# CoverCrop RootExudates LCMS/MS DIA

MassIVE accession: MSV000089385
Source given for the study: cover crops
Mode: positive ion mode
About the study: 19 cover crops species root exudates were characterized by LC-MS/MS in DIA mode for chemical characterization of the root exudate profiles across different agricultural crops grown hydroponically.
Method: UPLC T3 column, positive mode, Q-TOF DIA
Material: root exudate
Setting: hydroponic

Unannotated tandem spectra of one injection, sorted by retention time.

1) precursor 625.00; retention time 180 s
<mass_to_charge>91.054 107.050 115.054 120.081 121.089 130.063 136.076 146.061 147.055 156.078 157.078 169.076 172.073 184.074 215.078 227.081 319.137 455.116</mass_to_charge>
<h>20 32 39 21 21 34 21 24 16 20 15 100 22 22 17 23 31 24</h>

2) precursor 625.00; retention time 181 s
<mass_to_charge>91.054 107.050 115.054 120.081 121.088 127.040 130.064 136.076 146.060 147.052 156.078 169.076 172.073 184.073 227.082 274.108 319.136 455.117</mass_to_charge>
<h>37 78 49 35 33 29 59 40 39 43 33 100 34 39 29 35 56 37</h>

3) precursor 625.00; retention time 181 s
<mass_to_charge>91.055 107.050 115.054 120.081 121.088 127.041 130.064 136.076 146.061 147.051 156.078 169.077 172.073 184.075 274.108 305.156 319.137 455.115</mass_to_charge>
<h>38 100 41 32 31 29 44 45 43 44 33 71 34 39 43 30 64 34</h>

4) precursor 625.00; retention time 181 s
<mass_to_charge>91.054 107.050 115.054 120.081 121.089 127.041 130.064 136.076 146.060 147.051 156.079 169.076 172.073 184.074 274.108 305.157 319.136 455.116</mass_to_charge>
<h>38 100 43 38 39 31 58 48 49 47 43 61 35 46 41 48 78 38</h>

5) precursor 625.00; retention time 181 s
<mass_to_charge>84.045 91.055 107.050 115.054 120.081 121.088 127.041 130.054 130.064 146.061 156.078 169.075 172.072 184.074 305.157 310.129 319.137 455.116</mass_to_charge>
<h>44 50 86 52 48 59 47 68 68 66 50 64 47 54 78 47 100 53</h>

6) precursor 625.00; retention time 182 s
<mass_to_charge>84.045 91.055 107.050 115.055 120.081 121.088 130.052 130.064 138.056 146.061 156.079 169.076 172.073 184.073 305.157 310.128 319.137 455.116</mass_to_charge>
<h>56 42 47 45 45 70 92 55 45 66 46 53 43 45 100 45 98 50</h>

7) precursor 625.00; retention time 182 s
<mass_to_charge>77.039 84.045 100.112 115.054 120.081 121.089 127.042 130.055 138.055 146.061 169.076 172.073 206.155 212.129 305.157 310.129 319.137 455.116</mass_to_charge>
<h>24 43 34 27 25 45 25 100 25 38 25 24 25 30 74 28 55 26</h>

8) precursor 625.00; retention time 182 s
<mass_to_charge>77.039 84.045 100.112 106.065 120.081 121.089 130.053 146.061 169.077 172.073 184.074 206.154 212.129 229.155 305.158 310.129 319.137 455.116</mass_to_charge>
<h>24 50 35 29 20 34 100 30 17 17 18 19 36 27 73 26 39 17</h>

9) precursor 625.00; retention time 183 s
<mass_to_charge>77.039 84.045 100.112 106.065 120.081 121.088 127.040 130.052 146.060 157.077 184.074 212.128 229.155 305.157 310.129 319.136 455.115 571.382</mass_to_charge>
<h>26 54 36 30 15 17 13 100 24 14 15 38 27 75 23 33 14 13</h>

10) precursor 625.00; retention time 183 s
<mass_to_charge>77.039 79.054 84.045 100.112 106.065 121.089 124.076 130.052 146.061 157.077 158.061 184.074 212.128 229.154 305.157 310.129 319.137 571.382</mass_to_charge>
<h>26 13 53 38 31 12 12 100 19 12 12 12 40 28 77 23 29 13</h>

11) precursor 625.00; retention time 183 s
<mass_to_charge>77.039 79.055 83.086 84.045 100.112 106.066 124.076 130.052 146.060 157.076 158.060 183.150 212.129 229.155 305.158 306.161 310.129 319.137</mass_to_charge>
<h>27 15 10 54 38 33 13 100 16 11 12 10 40 30 82 11 20 24</h>

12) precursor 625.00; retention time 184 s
<mass_to_charge>77.039 79.055 83.086 84.045 100.112 106.066 124.076 130.052 146.060 157.077 158.061 183.149 212.128 229.155 305.157 306.161 310.129 319.137</mass_to_charge>
<h>25 15 10 50 37 33 12 100 13 13 14 11 38 27 89 11 21 19</h>
